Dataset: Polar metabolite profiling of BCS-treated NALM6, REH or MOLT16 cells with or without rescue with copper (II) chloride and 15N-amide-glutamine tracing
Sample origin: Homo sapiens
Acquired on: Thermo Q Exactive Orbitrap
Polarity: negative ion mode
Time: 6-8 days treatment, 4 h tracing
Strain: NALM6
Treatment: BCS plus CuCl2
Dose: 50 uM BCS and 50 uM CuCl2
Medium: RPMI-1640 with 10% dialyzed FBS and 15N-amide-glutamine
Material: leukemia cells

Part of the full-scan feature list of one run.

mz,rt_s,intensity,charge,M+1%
71.014,380,8.4e5,-,-
202.988,380,5.3e5,-,-
273.006,380,5.1e5,-,-
214.010,380,3.5e5,-,-
102.020,381,1.3e6,-,-
212.076,381,1.0e6,-,-
257.876,381,8.4e5,-,-
74.025,381,3.1e5,-,-
244.007,381,2.4e5,-,-
395.174,382,1.9e6,-,-
154.016,383,1.0e6,-,-
259.971,383,6.0e5,-,-
261.974,383,5.6e5,-,-
142.016,383,4.3e5,-,-
283.265,383,3.2e5,-,-
260.096,383,2.0e5,-,-
87.885,384,3.1e6,-,-
812.921,384,2.1e6,-,-
153.994,384,2.0e6,-,-
394.751,384,1.2e6,-,-
101.025,384,9.7e5,-,-
258.004,384,9.3e5,-,-
87.997,384,9.2e5,-,-
395.995,384,7.4e5,-,-
152.987,384,6.5e5,-,-
199.992,384,6.4e5,-,-
378.970,384,6.2e5,-,-
175.487,384,5.1e5,-,-
206.991,384,4.9e5,-,-
117.021,384,4.7e5,-,-
593.983,384,4.4e5,-,-
291.975,384,4.0e5,-,-
168.047,384,3.9e5,-,-
353.008,384,3.9e5,-,-
242.177,384,3.7e5,-,-
321.001,384,3.5e5,-,-
394.879,384,3.2e5,-,-
198.062,384,2.6e5,-,-
372.959,384,2.5e5,-,-
257.869,385,1.1e6,-,-
